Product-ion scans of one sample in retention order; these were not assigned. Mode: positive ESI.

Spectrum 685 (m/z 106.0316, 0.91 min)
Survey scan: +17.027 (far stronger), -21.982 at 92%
Mz 41.0397 Int 33; Mz 42.0333 Int 33; Mz 43.0619 Int 16; Mz 43.9257 Int 16; Mz 44.0300 Int 16; Mz 46.9838 Int 16; Mz 48.0679 Int 16; Mz 49.8993 Int 16; Mz 50.8960 Int 16; Mz 52.0190 Int 33; Mz 54.9031 Int 16; Mz 56.0230 Int 16; Mz 57.0724 Int 33; Mz 58.0030 Int 16; Mz 59.9010 Int 16; Mz 60.0480 Int 33; Mz 61.0156 Int 16; Mz 65.0407 Int 49; Mz 66.0407 Int 16; Mz 67.0450 Int 33; Mz 72.9365 Int 16; Mz 73.9881 Int 16; Mz 77.0398 Int 100; Mz 78.0373 Int 100; Mz 79.0536 Int 33; Mz 80.0514 Int 49; Mz 91.0089 Int 33; Mz 93.0935 Int 33

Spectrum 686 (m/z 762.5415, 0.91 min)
Mz 184.0795 Int 100; Mz 185.0800 Int 23; Mz 186.0832 Int 10; Mz 621.5138 Int 29

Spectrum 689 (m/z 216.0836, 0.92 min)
Mz 43.9657 Int 21; Mz 91.0571 Int 21; Mz 95.0905 Int 11; Mz 106.0644 Int 11; Mz 109.0478 Int 11; Mz 111.0395 Int 11; Mz 112.0726 Int 11; Mz 113.0209 Int 21; Mz 116.0515 Int 11; Mz 118.0677 Int 21; Mz 121.1044 Int 21; Mz 122.0699 Int 11; Mz 123.0781 Int 21; Mz 126.0046 Int 11; Mz 128.1131 Int 11; Mz 138.0530 Int 21; Mz 145.1041 Int 21; Mz 147.0711 Int 21; Mz 156.0707 Int 21; Mz 156.9163 Int 21; Mz 160.9041 Int 21; Mz 161.0771 Int 21; Mz 162.0578 Int 21; Mz 171.0623 Int 42; Mz 189.0742 Int 21; Mz 199.0779 Int 32; Mz 214.0650 Int 21; Mz 216.0848 Int 100

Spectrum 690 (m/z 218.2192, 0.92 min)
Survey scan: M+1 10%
Mz 41.0379 Int 15; Mz 43.0563 Int 21; Mz 44.0505 Int 15; Mz 45.0363 Int 6; Mz 57.0702 Int 26; Mz 70.0655 Int 52; Mz 71.0891 Int 18; Mz 88.0792 Int 90; Mz 102.0974 Int 12; Mz 103.9446 Int 3; Mz 106.0876 Int 55; Mz 110.0658 Int 6; Mz 111.0499 Int 3; Mz 115.0589 Int 3; Mz 117.0620 Int 3; Mz 118.0738 Int 3; Mz 119.9673 Int 3; Mz 142.0695 Int 6; Mz 143.0781 Int 6; Mz 144.0817 Int 22; Mz 145.0804 Int 19; Mz 146.0724 Int 6; Mz 147.0660 Int 6; Mz 156.0795 Int 6; Mz 174.1902 Int 12; Mz 200.2078 Int 36; Mz 216.0828 Int 6; Mz 218.2179 Int 100

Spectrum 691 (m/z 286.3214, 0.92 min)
Mz 44.0552 Int 3; Mz 57.0702 Int 8; Mz 58.0662 Int 3; Mz 62.0607 Int 6; Mz 70.0643 Int 3; Mz 88.0766 Int 3; Mz 212.2450 Int 13; Mz 218.2200 Int 3; Mz 230.2544 Int 100; Mz 243.0959 Int 3; Mz 258.1159 Int 3; Mz 268.1047 Int 3; Mz 268.2682 Int 5; Mz 286.3184 Int 34

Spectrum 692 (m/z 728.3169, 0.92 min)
Mz 184.0794 Int 100; Mz 230.2587 Int 4; Mz 286.3327 Int 3; Mz 587.5192 Int 3

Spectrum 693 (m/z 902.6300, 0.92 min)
Mz 154.9246 Int 14; Mz 155.9268 Int 14; Mz 163.8734 Int 14; Mz 165.9054 Int 14; Mz 168.0902 Int 14; Mz 170.8069 Int 14; Mz 184.0775 Int 85; Mz 194.9787 Int 14; Mz 198.7845 Int 14; Mz 213.8060 Int 14; Mz 219.9945 Int 14; Mz 221.9457 Int 14; Mz 237.2785 Int 14; Mz 300.1529 Int 14; Mz 302.1747 Int 14; Mz 309.8226 Int 14; Mz 324.9034 Int 14; Mz 344.2531 Int 27; Mz 350.3213 Int 14; Mz 359.9268 Int 14; Mz 552.5171 Int 27; Mz 601.5618 Int 27; Mz 603.5592 Int 27; Mz 728.5486 Int 100; Mz 759.6141 Int 27; Mz 781.5894 Int 27; Mz 847.6025 Int 55; Mz 902.6402 Int 55

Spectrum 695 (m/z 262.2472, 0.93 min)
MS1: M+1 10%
Mz 40.0020 Int 4; Mz 43.0360 Int 4; Mz 45.0316 Int 4; Mz 51.9025 Int 4; Mz 57.0724 Int 17; Mz 70.0655 Int 17; Mz 71.0868 Int 13; Mz 88.0792 Int 42; Mz 91.0491 Int 4; Mz 93.0690 Int 4; Mz 102.0931 Int 51; Mz 113.0418 Int 4; Mz 115.9637 Int 4; Mz 118.1227 Int 4; Mz 126.9989 Int 4; Mz 131.0728 Int 4; Mz 132.0836 Int 9; Mz 133.0804 Int 4; Mz 133.9280 Int 4; Mz 136.1310 Int 9; Mz 139.0372 Int 4; Mz 142.0595 Int 4; Mz 146.1182 Int 4; Mz 150.1256 Int 4; Mz 200.2117 Int 100; Mz 234.0939 Int 9; Mz 244.2367 Int 9; Mz 262.2484 Int 27

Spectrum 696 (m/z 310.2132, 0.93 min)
Mz 43.0194 Int 60; Mz 57.0734 Int 80; Mz 59.0502 Int 40; Mz 80.0500 Int 40; Mz 87.0456 Int 40; Mz 91.0544 Int 60; Mz 101.0634 Int 80; Mz 105.0753 Int 40; Mz 107.0887 Int 60; Mz 114.0586 Int 40; Mz 117.0817 Int 40; Mz 127.0781 Int 40; Mz 136.0786 Int 40; Mz 139.1184 Int 40; Mz 140.1231 Int 40; Mz 141.0980 Int 40; Mz 149.1011 Int 40; Mz 152.0760 Int 40; Mz 167.1150 Int 40; Mz 168.0738 Int 40; Mz 180.0687 Int 80; Mz 200.2018 Int 40; Mz 208.1436 Int 40; Mz 218.1245 Int 40; Mz 236.1411 Int 60; Mz 242.0431 Int 40; Mz 254.1529 Int 100; Mz 264.2071 Int 40

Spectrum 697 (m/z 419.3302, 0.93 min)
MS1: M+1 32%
Mz 57.0713 Int 25; Mz 71.0868 Int 94; Mz 85.1029 Int 63; Mz 95.0617 Int 17; Mz 107.8594 Int 8; Mz 109.8756 Int 8; Mz 123.0516 Int 8; Mz 127.1478 Int 8; Mz 131.9915 Int 8; Mz 137.0591 Int 8; Mz 144.1155 Int 8; Mz 146.9774 Int 8; Mz 148.0664 Int 8; Mz 149.0256 Int 100; Mz 155.9706 Int 8; Mz 166.1915 Int 8; Mz 166.8880 Int 8; Mz 174.0029 Int 8; Mz 180.0649 Int 8; Mz 181.1055 Int 8; Mz 184.1423 Int 8; Mz 200.7689 Int 8; Mz 211.1041 Int 8; Mz 211.2614 Int 8; Mz 212.1181 Int 8; Mz 262.1984 Int 17; Mz 400.7697 Int 17; Mz 402.0790 Int 17

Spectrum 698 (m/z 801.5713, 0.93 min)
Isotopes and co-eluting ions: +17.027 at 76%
Mz 183.0531 Int 4; Mz 184.0775 Int 40; Mz 185.0837 Int 4; Mz 186.0869 Int 4; Mz 192.0638 Int 4; Mz 198.9649 Int 4; Mz 213.9375 Int 4; Mz 234.2380 Int 4; Mz 264.2025 Int 4; Mz 269.2266 Int 4; Mz 271.2249 Int 4; Mz 277.9550 Int 4; Mz 282.0894 Int 4; Mz 294.6972 Int 4; Mz 377.8128 Int 8; Mz 391.2249 Int 4; Mz 401.3607 Int 4; Mz 402.0959 Int 4; Mz 417.7448 Int 4; Mz 422.1858 Int 4; Mz 428.0739 Int 4; Mz 428.4054 Int 4; Mz 655.5095 Int 8; Mz 742.4486 Int 8; Mz 744.5677 Int 8; Mz 757.5820 Int 8; Mz 771.5519 Int 8; Mz 801.5806 Int 100

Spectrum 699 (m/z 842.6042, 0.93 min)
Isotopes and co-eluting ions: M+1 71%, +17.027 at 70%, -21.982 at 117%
Mz 145.9077 Int 7; Mz 150.1842 Int 7; Mz 151.1831 Int 7; Mz 184.0813 Int 47; Mz 185.0798 Int 7; Mz 187.1909 Int 7; Mz 191.2330 Int 7; Mz 242.2355 Int 7; Mz 255.9417 Int 7; Mz 288.9116 Int 7; Mz 299.0485 Int 7; Mz 300.2089 Int 7; Mz 311.3359 Int 7; Mz 363.3182 Int 7; Mz 374.3542 Int 7; Mz 376.2110 Int 7; Mz 393.4490 Int 7; Mz 400.8794 Int 7; Mz 404.2998 Int 7; Mz 415.3269 Int 15; Mz 431.8068 Int 7; Mz 434.0906 Int 7; Mz 451.9204 Int 7; Mz 523.4691 Int 7; Mz 527.2670 Int 7; Mz 701.5857 Int 96; Mz 801.5528 Int 37; Mz 842.6018 Int 100

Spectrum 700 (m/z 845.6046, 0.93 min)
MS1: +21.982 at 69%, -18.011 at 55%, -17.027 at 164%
Mz 184.0813 Int 16; Mz 184.9269 Int 4; Mz 185.9891 Int 4; Mz 187.0697 Int 4; Mz 196.0536 Int 4; Mz 213.8409 Int 4; Mz 236.8738 Int 4; Mz 263.0365 Int 4; Mz 264.2413 Int 4; Mz 341.3415 Int 4; Mz 360.2868 Int 8; Mz 364.8897 Int 4; Mz 415.0119 Int 4; Mz 419.1592 Int 4; Mz 421.8942 Int 4; Mz 424.6931 Int 4; Mz 432.7944 Int 4; Mz 471.1091 Int 4; Mz 701.5820 Int 16; Mz 704.6078 Int 8; Mz 756.5765 Int 8; Mz 786.4887 Int 12; Mz 790.2294 Int 8; Mz 790.6009 Int 12; Mz 827.5391 Int 8; Mz 841.7861 Int 8; Mz 842.5814 Int 12; Mz 845.5988 Int 100

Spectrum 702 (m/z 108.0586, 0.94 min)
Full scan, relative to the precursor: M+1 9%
Mz 54.0360 Int 24; Mz 65.0395 Int 2; Mz 81.0465 Int 100; Mz 93.0595 Int 4

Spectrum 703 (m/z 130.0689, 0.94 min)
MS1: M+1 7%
Mz 41.0433 Int 2; Mz 43.0351 Int 2; Mz 44.9741 Int 2; Mz 45.9634 Int 2; Mz 47.0194 Int 2; Mz 51.0244 Int 4; Mz 53.0406 Int 4; Mz 54.0370 Int 9; Mz 56.0367 Int 2; Mz 69.9280 Int 2; Mz 70.0691 Int 2; Mz 71.0584 Int 2; Mz 74.0255 Int 2; Mz 75.0216 Int 2; Mz 76.0194 Int 2; Mz 77.0398 Int 45; Mz 81.0516 Int 7; Mz 84.0483 Int 2; Mz 85.0381 Int 2; Mz 93.8707 Int 2; Mz 95.0508 Int 4; Mz 102.0534 Int 4; Mz 103.0553 Int 52; Mz 104.0406 Int 2; Mz 105.0523 Int 4; Mz 111.0529 Int 2; Mz 128.0527 Int 7; Mz 130.0692 Int 100

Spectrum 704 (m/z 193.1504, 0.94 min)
Mz 41.0379 Int 67; Mz 42.0315 Int 33; Mz 59.0556 Int 67; Mz 77.0386 Int 67; Mz 85.9112 Int 33; Mz 103.0539 Int 67; Mz 105.0710 Int 33; Mz 112.1412 Int 33; Mz 120.0582 Int 33; Mz 122.0730 Int 33; Mz 130.0692 Int 100; Mz 132.0691 Int 29; Mz 133.9492 Int 29; Mz 134.0631 Int 29; Mz 135.0004 Int 29; Mz 137.0887 Int 29; Mz 138.9743 Int 29; Mz 143.8204 Int 29; Mz 144.0194 Int 29; Mz 146.0470 Int 29; Mz 147.0610 Int 29; Mz 148.0443 Int 33; Mz 149.0480 Int 29; Mz 150.0965 Int 29; Mz 151.9427 Int 29; Mz 157.0467 Int 29; Mz 159.0751 Int 33; Mz 164.0517 Int 33

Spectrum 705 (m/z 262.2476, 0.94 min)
Mz 43.0572 Int 5; Mz 44.0496 Int 11; Mz 57.0734 Int 11; Mz 57.9741 Int 5; Mz 58.9218 Int 5; Mz 70.0691 Int 16; Mz 71.0868 Int 16; Mz 86.1028 Int 5; Mz 88.0793 Int 27; Mz 96.0467 Int 5; Mz 96.9773 Int 5; Mz 102.0931 Int 42; Mz 105.0696 Int 5; Mz 113.0613 Int 5; Mz 133.0902 Int 5; Mz 137.0015 Int 5; Mz 144.0818 Int 11; Mz 156.0743 Int 5; Mz 188.1170 Int 5; Mz 200.2079 Int 100; Mz 206.0928 Int 5; Mz 214.2276 Int 5; Mz 216.9038 Int 5; Mz 230.8115 Int 5; Mz 234.0769 Int 5; Mz 244.2324 Int 11; Mz 249.1947 Int 5; Mz 262.2440 Int 16

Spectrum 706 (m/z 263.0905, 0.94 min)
Mz 43.0554 Int 50; Mz 57.0724 Int 25; Mz 70.0714 Int 25; Mz 70.9340 Int 25; Mz 88.0780 Int 25; Mz 89.0169 Int 25; Mz 90.0061 Int 25; Mz 97.0645 Int 25; Mz 102.0917 Int 50; Mz 109.1492 Int 25; Mz 123.0610 Int 25; Mz 132.0481 Int 25; Mz 137.9622 Int 25; Mz 164.1417 Int 21; Mz 165.1317 Int 21; Mz 170.1152 Int 21; Mz 170.8051 Int 21; Mz 171.1212 Int 21; Mz 200.2099 Int 50; Mz 201.2133 Int 75; Mz 217.2082 Int 25; Mz 218.0354 Int 25; Mz 219.0950 Int 50; Mz 220.2177 Int 25; Mz 235.0993 Int 50; Mz 245.2195 Int 25; Mz 256.8104 Int 25; Mz 263.0913 Int 100

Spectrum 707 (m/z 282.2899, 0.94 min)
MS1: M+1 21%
Mz 43.0554 Int 20; Mz 55.0532 Int 20; Mz 56.0503 Int 100; Mz 57.0703 Int 40; Mz 59.0480 Int 20; Mz 60.0447 Int 40; Mz 67.0553 Int 40; Mz 68.0951 Int 20; Mz 69.0715 Int 60; Mz 71.0844 Int 20; Mz 74.0630 Int 20; Mz 79.0636 Int 20; Mz 81.0718 Int 40; Mz 82.0707 Int 20; Mz 83.0847 Int 40; Mz 85.0329 Int 20; Mz 86.0611 Int 20; Mz 87.0456 Int 20; Mz 90.0541 Int 20; Mz 93.0758 Int 20; Mz 95.0891 Int 40; Mz 97.0687 Int 20; Mz 107.0844 Int 20; Mz 134.0973 Int 40; Mz 223.9813 Int 60; Mz 249.9895 Int 40; Mz 264.2826 Int 40; Mz 282.2925 Int 80

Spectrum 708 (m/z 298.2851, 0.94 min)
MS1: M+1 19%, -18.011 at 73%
Mz 42.9522 Int 9; Mz 46.0683 Int 9; Mz 55.0532 Int 19; Mz 56.0514 Int 38; Mz 57.0267 Int 9; Mz 59.0513 Int 19; Mz 61.0112 Int 9; Mz 67.0542 Int 19; Mz 69.0739 Int 19; Mz 79.0548 Int 19; Mz 81.0718 Int 38; Mz 82.0669 Int 19; Mz 83.0899 Int 19; Mz 86.0624 Int 9; Mz 87.0378 Int 9; Mz 93.0731 Int 38; Mz 95.0864 Int 38; Mz 96.0853 Int 9; Mz 97.0271 Int 9; Mz 98.9986 Int 9; Mz 102.9141 Int 9; Mz 105.0681 Int 9; Mz 107.0887 Int 19; Mz 109.1037 Int 19; Mz 136.0655 Int 100; Mz 250.2718 Int 19; Mz 262.2691 Int 19; Mz 280.2679 Int 47

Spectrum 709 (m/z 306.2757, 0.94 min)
Mz 66.9219 Int 10; Mz 70.0667 Int 10; Mz 73.0674 Int 10; Mz 74.0630 Int 30; Mz 81.8926 Int 10; Mz 86.1015 Int 10; Mz 88.0780 Int 20; Mz 91.0531 Int 10; Mz 110.0024 Int 10; Mz 122.1600 Int 10; Mz 130.1237 Int 20; Mz 132.1160 Int 10; Mz 136.0426 Int 10; Mz 139.0423 Int 10; Mz 139.8305 Int 10; Mz 144.1375 Int 10; Mz 146.1200 Int 10; Mz 152.1021 Int 10; Mz 153.0586 Int 10; Mz 156.1867 Int 10; Mz 170.8951 Int 10; Mz 171.8942 Int 10; Mz 200.2079 Int 30; Mz 244.2390 Int 100; Mz 246.2065 Int 20; Mz 288.1263 Int 20; Mz 298.3613 Int 20; Mz 306.2783 Int 52

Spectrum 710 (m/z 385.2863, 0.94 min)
Mz 55.0532 Int 50; Mz 67.0553 Int 100; Mz 79.0586 Int 50; Mz 85.9907 Int 50; Mz 88.0621 Int 50; Mz 91.0598 Int 50; Mz 93.0717 Int 100; Mz 95.0891 Int 100; Mz 101.0436 Int 50; Mz 105.0724 Int 50; Mz 116.9663 Int 50; Mz 117.0727 Int 50; Mz 121.1014 Int 50; Mz 128.0655 Int 50; Mz 131.0938 Int 50; Mz 132.0417 Int 50; Mz 136.0540 Int 50; Mz 137.8896 Int 50; Mz 142.0646 Int 50; Mz 143.0882 Int 50; Mz 150.9327 Int 50; Mz 157.1066 Int 50; Mz 158.0398 Int 50; Mz 159.1158 Int 50; Mz 241.1171 Int 50; Mz 244.2456 Int 50; Mz 251.2644 Int 50; Mz 264.8221 Int 50

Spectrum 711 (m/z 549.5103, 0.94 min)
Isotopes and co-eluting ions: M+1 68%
Mz 53.0652 Int 50; Mz 61.8903 Int 50; Mz 81.0705 Int 100; Mz 133.0075 Int 50; Mz 165.2165 Int 50; Mz 171.1432 Int 50; Mz 180.1687 Int 50; Mz 191.9276 Int 50; Mz 196.2053 Int 50; Mz 212.8885 Int 50; Mz 218.2388 Int 50; Mz 218.8330 Int 50; Mz 228.0654 Int 50; Mz 242.1547 Int 50; Mz 251.7369 Int 50; Mz 254.9064 Int 50; Mz 260.1544 Int 50; Mz 289.0479 Int 50; Mz 289.3371 Int 50; Mz 292.1671 Int 50; Mz 293.7066 Int 50; Mz 295.0835 Int 50; Mz 301.1521 Int 50; Mz 338.1658 Int 50; Mz 342.7868 Int 50; Mz 346.1176 Int 100; Mz 351.4113 Int 100; Mz 549.5153 Int 100

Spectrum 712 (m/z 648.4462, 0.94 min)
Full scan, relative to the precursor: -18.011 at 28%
Mz 42.9512 Int 10; Mz 62.9106 Int 10; Mz 83.8796 Int 10; Mz 147.1274 Int 19; Mz 184.0795 Int 100; Mz 227.1177 Int 10; Mz 227.9508 Int 10; Mz 237.2115 Int 10; Mz 246.0962 Int 10; Mz 286.8491 Int 10; Mz 292.9099 Int 10; Mz 302.3337 Int 10; Mz 308.6686 Int 10; Mz 320.8253 Int 10; Mz 341.2664 Int 10; Mz 362.6570 Int 8; Mz 364.2137 Int 8; Mz 364.3478 Int 8; Mz 370.8495 Int 8; Mz 412.4908 Int 10; Mz 432.1516 Int 10; Mz 444.7344 Int 8; Mz 445.0872 Int 8; Mz 486.1406 Int 10; Mz 548.6295 Int 10; Mz 549.5087 Int 19; Mz 627.1849 Int 10; Mz 630.6423 Int 10

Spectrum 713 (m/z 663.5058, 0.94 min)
Mz 58.9261 Int 6; Mz 74.9546 Int 6; Mz 83.9375 Int 6; Mz 89.9115 Int 6; Mz 96.0853 Int 6; Mz 104.1023 Int 6; Mz 109.8565 Int 6; Mz 184.0795 Int 12; Mz 221.2408 Int 6; Mz 266.7375 Int 6; Mz 270.9381 Int 6; Mz 278.8158 Int 6; Mz 300.1092 Int 6; Mz 307.3442 Int 6; Mz 319.1109 Int 6; Mz 328.8852 Int 6; Mz 362.3413 Int 6; Mz 422.0590 Int 6; Mz 439.2212 Int 6; Mz 442.7568 Int 6; Mz 477.8748 Int 6; Mz 495.2933 Int 30; Mz 503.8056 Int 6; Mz 522.4731 Int 6; Mz 551.3486 Int 46; Mz 607.4188 Int 100; Mz 627.3644 Int 6; Mz 629.2349 Int 6

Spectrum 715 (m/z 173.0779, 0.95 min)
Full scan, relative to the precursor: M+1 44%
Mz 46.0673 Int 26; Mz 52.0028 Int 13; Mz 77.0225 Int 13; Mz 86.0702 Int 13; Mz 88.0555 Int 13; Mz 91.0558 Int 13; Mz 103.0582 Int 13; Mz 104.0493 Int 13; Mz 107.0015 Int 13; Mz 111.0159 Int 13; Mz 115.0394 Int 11; Mz 115.8760 Int 11; Mz 117.0559 Int 13; Mz 118.0693 Int 100; Mz 119.9258 Int 13; Mz 122.0901 Int 11; Mz 122.8553 Int 11; Mz 123.1359 Int 11; Mz 128.0543 Int 26; Mz 129.0422 Int 13; Mz 130.0740 Int 13; Mz 131.0665 Int 13; Mz 137.0065 Int 13; Mz 145.0805 Int 39; Mz 146.0674 Int 13; Mz 155.0769 Int 13; Mz 156.0479 Int 26; Mz 171.0605 Int 26

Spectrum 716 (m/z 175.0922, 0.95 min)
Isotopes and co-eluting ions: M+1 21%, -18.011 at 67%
Mz 41.0442 Int 4; Mz 44.0505 Int 19; Mz 55.8926 Int 8; Mz 57.0161 Int 4; Mz 59.0480 Int 4; Mz 60.0447 Int 4; Mz 71.0643 Int 4; Mz 77.0398 Int 12; Mz 87.0417 Int 4; Mz 91.0598 Int 4; Mz 96.9219 Int 4; Mz 101.0196 Int 4; Mz 103.0510 Int 4; Mz 104.0507 Int 15; Mz 105.0321 Int 4; Mz 108.9188 Int 4; Mz 117.0651 Int 4; Mz 118.0662 Int 19; Mz 120.0751 Int 4; Mz 128.0527 Int 8; Mz 130.0676 Int 59; Mz 131.0632 Int 4; Mz 132.0449 Int 100; Mz 133.0772 Int 4; Mz 146.0639 Int 8; Mz 156.0690 Int 8; Mz 157.0802 Int 15; Mz 158.0663 Int 12

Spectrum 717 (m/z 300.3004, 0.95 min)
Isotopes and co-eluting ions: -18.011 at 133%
Mz 41.0397 Int 12; Mz 55.0563 Int 31; Mz 56.0503 Int 50; Mz 57.0703 Int 25; Mz 58.0276 Int 12; Mz 67.0576 Int 31; Mz 68.0487 Int 12; Mz 69.0739 Int 82; Mz 70.0667 Int 12; Mz 71.0904 Int 19; Mz 74.0630 Int 12; Mz 79.0536 Int 31; Mz 81.0718 Int 42; Mz 82.0669 Int 19; Mz 83.0873 Int 35; Mz 86.0585 Int 12; Mz 89.0660 Int 12; Mz 93.0717 Int 57; Mz 95.0891 Int 31; Mz 97.1033 Int 19; Mz 104.0708 Int 6; Mz 107.0902 Int 19; Mz 109.1037 Int 12; Mz 121.1060 Int 12; Mz 123.0595 Int 12; Mz 252.2790 Int 79; Mz 264.2780 Int 69; Mz 282.2902 Int 100

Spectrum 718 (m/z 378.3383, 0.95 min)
Mz 56.0503 Int 33; Mz 61.9180 Int 33; Mz 74.0267 Int 33; Mz 82.0695 Int 33; Mz 86.0077 Int 33; Mz 87.0430 Int 67; Mz 89.0686 Int 33; Mz 100.0811 Int 33; Mz 123.0548 Int 33; Mz 124.0139 Int 33; Mz 133.0837 Int 33; Mz 135.0886 Int 33; Mz 141.1665 Int 33; Mz 169.9210 Int 33; Mz 179.1214 Int 33; Mz 185.0857 Int 33; Mz 193.1112 Int 33; Mz 202.0615 Int 33; Mz 240.1077 Int 33; Mz 244.2632 Int 33; Mz 252.2701 Int 67; Mz 264.2803 Int 100; Mz 272.2745 Int 33; Mz 279.1045 Int 33; Mz 282.2855 Int 100; Mz 298.3079 Int 33; Mz 326.7047 Int 67; Mz 378.3404 Int 100

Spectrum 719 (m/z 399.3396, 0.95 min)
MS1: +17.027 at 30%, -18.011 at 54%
Mz 105.0710 Int 34; Mz 105.8605 Int 17; Mz 111.0455 Int 17; Mz 121.1045 Int 17; Mz 123.0564 Int 17; Mz 124.9531 Int 17; Mz 127.9812 Int 17; Mz 129.0598 Int 50; Mz 133.1080 Int 34; Mz 140.0150 Int 17; Mz 140.9645 Int 17; Mz 147.0422 Int 17; Mz 147.1428 Int 17; Mz 149.1287 Int 17; Mz 164.8356 Int 17; Mz 171.0807 Int 34; Mz 173.1069 Int 17; Mz 173.9047 Int 17; Mz 175.9158 Int 17; Mz 183.1482 Int 17; Mz 186.9507 Int 17; Mz 189.1284 Int 17; Mz 190.9301 Int 17; Mz 192.8457 Int 17; Mz 225.1670 Int 34; Mz 296.3111 Int 34; Mz 363.3130 Int 34; Mz 381.3232 Int 100

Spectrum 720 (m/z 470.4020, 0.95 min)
Mz 135.9737 Int 3; Mz 145.1059 Int 6; Mz 150.0655 Int 3; Mz 157.1031 Int 6; Mz 159.1194 Int 3; Mz 163.1493 Int 3; Mz 167.2023 Int 3; Mz 169.0574 Int 3; Mz 173.1365 Int 3; Mz 175.1505 Int 3; Mz 215.1769 Int 9; Mz 217.2102 Int 3; Mz 225.2746 Int 3; Mz 227.1918 Int 6; Mz 228.0039 Int 3; Mz 231.8867 Int 3; Mz 243.2209 Int 6; Mz 252.9759 Int 3; Mz 255.2139 Int 3; Mz 257.9626 Int 6; Mz 297.7959 Int 6; Mz 307.2530 Int 9; Mz 363.3157 Int 15; Mz 381.3286 Int 100; Mz 399.3447 Int 51; Mz 412.2682 Int 6; Mz 417.3487 Int 29; Mz 426.8160 Int 6

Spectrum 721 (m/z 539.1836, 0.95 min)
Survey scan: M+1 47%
Mz 51.9865 Int 33; Mz 138.1472 Int 16; Mz 142.0679 Int 16; Mz 145.9009 Int 16; Mz 147.0661 Int 33; Mz 148.0716 Int 49; Mz 149.0806 Int 16; Mz 160.9399 Int 16; Mz 161.1414 Int 16; Mz 161.8898 Int 16; Mz 175.9456 Int 33; Mz 176.9874 Int 16; Mz 223.0673 Int 33; Mz 224.0886 Int 33; Mz 281.0543 Int 81; Mz 282.0612 Int 65; Mz 283.0605 Int 100; Mz 284.0615 Int 49; Mz 342.0301 Int 33; Mz 367.3288 Int 33; Mz 381.3232 Int 33; Mz 382.8313 Int 33; Mz 399.3475 Int 49; Mz 416.0549 Int 33; Mz 417.0616 Int 33; Mz 418.0438 Int 65; Mz 472.4922 Int 33; Mz 506.1205 Int 65

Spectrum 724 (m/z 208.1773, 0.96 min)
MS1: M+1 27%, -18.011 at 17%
Mz 57.0352 Int 15; Mz 59.0480 Int 15; Mz 67.8980 Int 15; Mz 80.0526 Int 15; Mz 87.0181 Int 15; Mz 91.0585 Int 60; Mz 95.1042 Int 15; Mz 95.8581 Int 15; Mz 106.0688 Int 15; Mz 117.0742 Int 30; Mz 120.0844 Int 30; Mz 147.0763 Int 13; Mz 148.1144 Int 13; Mz 149.0583 Int 13; Mz 150.9327 Int 13; Mz 151.0881 Int 15; Mz 152.0952 Int 13; Mz 153.1786 Int 13; Mz 153.9396 Int 13; Mz 156.1498 Int 13; Mz 156.9833 Int 13; Mz 159.0573 Int 13; Mz 163.0631 Int 15; Mz 178.1334 Int 15; Mz 190.1250 Int 15; Mz 192.1554 Int 15; Mz 193.1600 Int 30; Mz 208.1761 Int 100

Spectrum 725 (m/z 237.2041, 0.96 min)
Mz 45.0363 Int 14; Mz 48.0435 Int 14; Mz 59.0513 Int 28; Mz 91.0572 Int 14; Mz 108.0449 Int 42; Mz 123.0298 Int 14; Mz 125.0757 Int 100; Mz 142.9000 Int 14; Mz 156.0743 Int 14; Mz 156.2042 Int 12; Mz 158.9599 Int 12; Mz 160.0390 Int 12; Mz 160.7991 Int 12; Mz 161.1360 Int 12; Mz 161.9309 Int 12; Mz 163.0882 Int 12; Mz 164.0462 Int 28; Mz 164.9836 Int 12; Mz 165.8964 Int 12; Mz 169.9466 Int 14; Mz 181.0942 Int 14; Mz 184.9614 Int 14; Mz 189.9758 Int 14; Mz 192.1340 Int 14; Mz 203.1076 Int 14; Mz 207.0563 Int 14; Mz 207.9734 Int 14; Mz 208.1477 Int 14

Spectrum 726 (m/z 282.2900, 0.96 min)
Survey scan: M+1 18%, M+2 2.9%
Mz 44.0515 Int 20; Mz 56.0524 Int 40; Mz 57.0724 Int 40; Mz 59.0545 Int 20; Mz 67.0576 Int 40; Mz 69.0692 Int 60; Mz 71.0880 Int 40; Mz 79.0611 Int 20; Mz 81.0705 Int 40; Mz 86.0572 Int 20; Mz 87.0456 Int 40; Mz 93.0717 Int 60; Mz 95.0933 Int 20; Mz 97.1074 Int 20; Mz 108.8718 Int 20; Mz 118.0662 Int 20; Mz 123.1016 Int 20; Mz 131.0552 Int 20; Mz 134.0989 Int 20; Mz 136.0606 Int 20; Mz 136.9522 Int 20; Mz 152.0345 Int 20; Mz 175.0482 Int 20; Mz 180.7823 Int 40; Mz 184.9538 Int 20; Mz 223.9960 Int 60; Mz 264.2757 Int 40; Mz 282.2925 Int 100

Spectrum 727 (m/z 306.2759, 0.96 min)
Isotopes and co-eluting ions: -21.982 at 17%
Mz 57.0724 Int 16; Mz 67.0565 Int 8; Mz 70.0679 Int 16; Mz 76.0439 Int 8; Mz 86.0389 Int 8; Mz 88.0779 Int 16; Mz 90.0621 Int 8; Mz 96.0605 Int 8; Mz 113.1091 Int 8; Mz 132.1095 Int 16; Mz 146.1234 Int 16; Mz 177.1089 Int 16; Mz 186.1886 Int 8; Mz 200.2118 Int 41; Mz 204.0240 Int 8; Mz 204.1645 Int 8; Mz 214.1844 Int 8; Mz 218.1869 Int 8; Mz 229.2874 Int 8; Mz 244.2346 Int 100; Mz 245.9155 Int 8; Mz 246.2109 Int 8; Mz 260.2338 Int 8; Mz 265.2087 Int 8; Mz 288.1263 Int 16; Mz 288.2719 Int 8; Mz 289.1888 Int 8; Mz 298.8761 Int 8

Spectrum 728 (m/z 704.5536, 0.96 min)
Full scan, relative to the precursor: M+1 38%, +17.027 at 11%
Mz 184.0794 Int 100; Mz 704.5522 Int 63

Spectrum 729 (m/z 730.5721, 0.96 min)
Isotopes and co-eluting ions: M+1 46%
Mz 184.0794 Int 100; Mz 730.5722 Int 100

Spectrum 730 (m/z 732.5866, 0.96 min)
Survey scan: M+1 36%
Mz 184.0794 Int 92; Mz 730.5684 Int 5; Mz 732.5869 Int 100

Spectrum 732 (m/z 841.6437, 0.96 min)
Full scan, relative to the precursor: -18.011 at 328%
Mz 65.0973 Int 50; Mz 71.9556 Int 50; Mz 165.1660 Int 25; Mz 167.1115 Int 25; Mz 174.0919 Int 50; Mz 184.0794 Int 100; Mz 185.0742 Int 25; Mz 188.8965 Int 50; Mz 191.1943 Int 25; Mz 201.1715 Int 25; Mz 207.0947 Int 25; Mz 216.0705 Int 25; Mz 298.8032 Int 25; Mz 308.0689 Int 25; Mz 368.7523 Int 25; Mz 386.0249 Int 25; Mz 387.1523 Int 25; Mz 388.2758 Int 50; Mz 438.5117 Int 25; Mz 440.8072 Int 25; Mz 443.2626 Int 25; Mz 444.1566 Int 25; Mz 526.0964 Int 50; Mz 632.0724 Int 50; Mz 699.5513 Int 50; Mz 700.5850 Int 100; Mz 730.4203 Int 50; Mz 815.6801 Int 50

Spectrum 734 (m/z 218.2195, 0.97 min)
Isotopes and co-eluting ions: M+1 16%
Mz 42.0370 Int 17; Mz 43.0545 Int 26; Mz 44.0524 Int 17; Mz 56.9079 Int 9; Mz 57.0724 Int 26; Mz 70.0667 Int 43; Mz 71.0868 Int 17; Mz 81.0364 Int 9; Mz 88.0753 Int 100; Mz 101.1143 Int 9; Mz 102.0931 Int 26; Mz 102.8913 Int 9; Mz 106.0905 Int 34; Mz 118.0708 Int 9; Mz 119.0778 Int 9; Mz 131.0520 Int 9; Mz 141.8268 Int 7; Mz 143.0445 Int 7; Mz 143.9502 Int 7; Mz 144.0852 Int 17; Mz 145.0839 Int 34; Mz 147.0661 Int 9; Mz 156.1761 Int 9; Mz 157.0256 Int 17; Mz 166.2079 Int 9; Mz 174.1828 Int 9; Mz 179.1214 Int 9; Mz 200.2238 Int 17

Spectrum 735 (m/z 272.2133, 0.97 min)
Mz 56.0493 Int 25; Mz 57.0724 Int 25; Mz 62.0585 Int 13; Mz 67.0588 Int 13; Mz 69.0727 Int 25; Mz 70.0644 Int 25; Mz 75.0264 Int 100; Mz 78.9886 Int 13; Mz 82.0695 Int 13; Mz 88.0608 Int 13; Mz 93.0717 Int 13; Mz 95.0891 Int 13; Mz 106.0905 Int 13; Mz 117.0772 Int 13; Mz 121.1107 Int 13; Mz 135.0608 Int 13; Mz 147.9930 Int 13; Mz 148.8336 Int 13; Mz 152.0709 Int 13; Mz 184.7856 Int 13; Mz 200.2039 Int 25; Mz 212.2472 Int 13; Mz 213.0218 Int 13; Mz 218.2180 Int 25; Mz 224.2422 Int 13; Mz 236.2406 Int 13; Mz 240.0946 Int 13; Mz 254.2516 Int 25

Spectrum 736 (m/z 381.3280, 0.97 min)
Mz 49.0098 Int 67; Mz 57.0692 Int 33; Mz 97.1019 Int 33; Mz 117.0833 Int 33; Mz 131.0986 Int 67; Mz 158.0363 Int 33; Mz 228.1928 Int 33; Mz 234.8128 Int 33; Mz 239.7942 Int 29; Mz 243.0960 Int 29; Mz 244.7708 Int 29; Mz 244.9841 Int 33; Mz 245.1887 Int 29; Mz 245.8714 Int 29; Mz 248.0623 Int 29; Mz 248.8043 Int 29; Mz 251.1619 Int 29; Mz 251.8729 Int 29; Mz 252.8217 Int 29; Mz 254.9109 Int 29; Mz 258.0641 Int 67; Mz 268.2130 Int 33; Mz 269.0238 Int 29; Mz 274.3237 Int 29; Mz 275.2556 Int 29; Mz 346.1228 Int 33; Mz 378.7943 Int 33; Mz 381.3231 Int 100

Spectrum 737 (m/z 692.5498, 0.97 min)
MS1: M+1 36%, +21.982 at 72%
Mz 86.0989 Int 6; Mz 87.0443 Int 3; Mz 104.9515 Int 3; Mz 135.0788 Int 3; Mz 182.8231 Int 3; Mz 184.0794 Int 100; Mz 195.0397 Int 3; Mz 234.2274 Int 3; Mz 310.8626 Int 3; Mz 330.2144 Int 3; Mz 402.9250 Int 3; Mz 443.4904 Int 3; Mz 468.3406 Int 3; Mz 486.5714 Int 3; Mz 487.3964 Int 3; Mz 489.4245 Int 3; Mz 489.9470 Int 3; Mz 490.4012 Int 3; Mz 491.3727 Int 3; Mz 491.8401 Int 3; Mz 510.7470 Int 3; Mz 543.4211 Int 6; Mz 544.8898 Int 3; Mz 551.5234 Int 3; Mz 568.4473 Int 3; Mz 626.5269 Int 3; Mz 628.3151 Int 3; Mz 692.5584 Int 37

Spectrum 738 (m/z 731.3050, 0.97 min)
Mz 184.0794 Int 100; Mz 185.0818 Int 10

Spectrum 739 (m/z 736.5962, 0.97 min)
Mz 184.0794 Int 54; Mz 185.0818 Int 5; Mz 186.0851 Int 4; Mz 311.2766 Int 2; Mz 595.4970 Int 22; Mz 730.5609 Int 3; Mz 731.5792 Int 100; Mz 736.5864 Int 14

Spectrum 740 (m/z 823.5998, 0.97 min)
Mz 56.0514 Int 21; Mz 184.0833 Int 100; Mz 185.0876 Int 32; Mz 186.0621 Int 11; Mz 191.1671 Int 11; Mz 193.7699 Int 11; Mz 196.8712 Int 11; Mz 205.1255 Int 11; Mz 213.7897 Int 11; Mz 224.9878 Int 11; Mz 230.8350 Int 11; Mz 235.7613 Int 11; Mz 243.1376 Int 11; Mz 244.8367 Int 11; Mz 249.0859 Int 11; Mz 320.8304 Int 11; Mz 342.4096 Int 11; Mz 350.4004 Int 11; Mz 358.7069 Int 21; Mz 361.3842 Int 11; Mz 368.0160 Int 11; Mz 372.4128 Int 11; Mz 595.5004 Int 71; Mz 682.6086 Int 21; Mz 736.5901 Int 32; Mz 791.4866 Int 21; Mz 805.5928 Int 32; Mz 806.5903 Int 21

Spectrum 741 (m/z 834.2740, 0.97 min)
Mz 184.0794 Int 100; Mz 185.0838 Int 5; Mz 186.0870 Int 2; Mz 823.6386 Int 2; Mz 834.2803 Int 2

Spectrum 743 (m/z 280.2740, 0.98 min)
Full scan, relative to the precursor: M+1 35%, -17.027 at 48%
Mz 41.0406 Int 4; Mz 53.0488 Int 4; Mz 56.0430 Int 4; Mz 57.0735 Int 14; Mz 58.0791 Int 7; Mz 66.0442 Int 4; Mz 69.0751 Int 4; Mz 81.0756 Int 4; Mz 86.0090 Int 4; Mz 101.0578 Int 4; Mz 101.8618 Int 4; Mz 103.0625 Int 4; Mz 114.0933 Int 4; Mz 119.0855 Int 4; Mz 119.9027 Int 4; Mz 121.0458 Int 4; Mz 122.0389 Int 4; Mz 132.0578 Int 4; Mz 149.0275 Int 75; Mz 150.0328 Int 100; Mz 157.0873 Int 4; Mz 180.8221 Int 3; Mz 190.1503 Int 4; Mz 201.0619 Int 7; Mz 202.0595 Int 14; Mz 220.0697 Int 4; Mz 243.8965 Int 4; Mz 264.0840 Int 4

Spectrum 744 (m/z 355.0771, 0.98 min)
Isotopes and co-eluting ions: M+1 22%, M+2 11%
Mz 47.9637 Int 6; Mz 61.0650 Int 6; Mz 67.0243 Int 6; Mz 81.0415 Int 6; Mz 87.0470 Int 6; Mz 94.9070 Int 6; Mz 98.9651 Int 6; Mz 121.1030 Int 6; Mz 141.0780 Int 13; Mz 146.1217 Int 6; Mz 149.0240 Int 19; Mz 150.0311 Int 6; Mz 153.0395 Int 6; Mz 166.8899 Int 6; Mz 169.0647 Int 6; Mz 178.9955 Int 6; Mz 197.0665 Int 6; Mz 201.0599 Int 6; Mz 202.0655 Int 6; Mz 227.0902 Int 6; Mz 232.0623 Int 6; Mz 234.1651 Int 6; Mz 236.1133 Int 6; Mz 261.0280 Int 100; Mz 273.1147 Int 13; Mz 274.1097 Int 13; Mz 280.1080 Int 13; Mz 355.0750 Int 26

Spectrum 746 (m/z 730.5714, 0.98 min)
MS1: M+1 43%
Mz 184.0795 Int 92; Mz 730.5724 Int 100

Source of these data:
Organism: Homo sapiens
MS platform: ABI Sciex 6600 TripleTOF
Strain: MCF-7
Material: breast cancer cells
Genotype: wild type
This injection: chromatography: Reversed phase; ACQUITY UPLC BEH Amide (100 x 2.1mm,1.7um)
Dataset: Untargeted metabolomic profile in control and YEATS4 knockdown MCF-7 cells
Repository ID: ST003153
